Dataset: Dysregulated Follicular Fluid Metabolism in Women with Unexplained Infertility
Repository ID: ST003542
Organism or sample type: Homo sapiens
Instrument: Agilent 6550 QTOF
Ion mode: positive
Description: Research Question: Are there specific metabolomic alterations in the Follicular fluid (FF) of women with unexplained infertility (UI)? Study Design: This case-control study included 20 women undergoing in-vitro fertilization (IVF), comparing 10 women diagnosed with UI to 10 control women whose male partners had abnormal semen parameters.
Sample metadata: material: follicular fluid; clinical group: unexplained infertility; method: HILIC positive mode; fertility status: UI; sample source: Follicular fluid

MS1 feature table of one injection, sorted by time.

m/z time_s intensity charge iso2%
495.1467 881 1.0e3 - -
440.2481 886 7.9e3 1 -
466.2651 886 6.4e3 1 -
454.2649 886 5.5e3 1 -
523.2869 886 4.1e3 1 -
511.2860 886 4.0e3 1 -
525.3015 886 3.5e3 1 -
551.2819 886 2.7e3 - -
594.3243 886 2.2e3 - -
333.1786 886 2.0e3 - -
351.2024 886 1.9e3 - -
497.2572 886 1.8e3 - -
313.1414 886 1.8e3 - -
580.3409 886 1.8e3 - -
549.3003 886 1.6e3 - -
596.3383 886 1.6e3 - -
474.2337 886 1.6e3 - -
434.2100 886 1.5e3 - -
491.2963 886 1.5e3 - -
450.2691 886 1.3e3 - -
425.9207 886 1.3e3 - -
378.1670 886 1.2e3 - -
526.4272 886 1.2e3 - -
581.2947 886 1.2e3 - -
402.1285 886 1.2e3 - -
341.1409 886 1.1e3 - -
452.2497 889 7.0e3 - -
406.1527 889 3.8e3 1 -
453.2461 889 2.6e3 - -
469.2477 889 2.4e3 - -
396.2290 889 2.4e3 - -
305.9635 889 2.2e3 - -
582.3238 889 2.1e3 - -
256.1338 889 2.1e3 - -
506.2627 889 1.9e3 - -
314.0809 889 1.8e3 - -
331.0909 889 1.8e3 - -
436.2240 889 1.6e3 - -
579.3146 889 1.5e3 - -
349.0810 889 1.4e3 - -
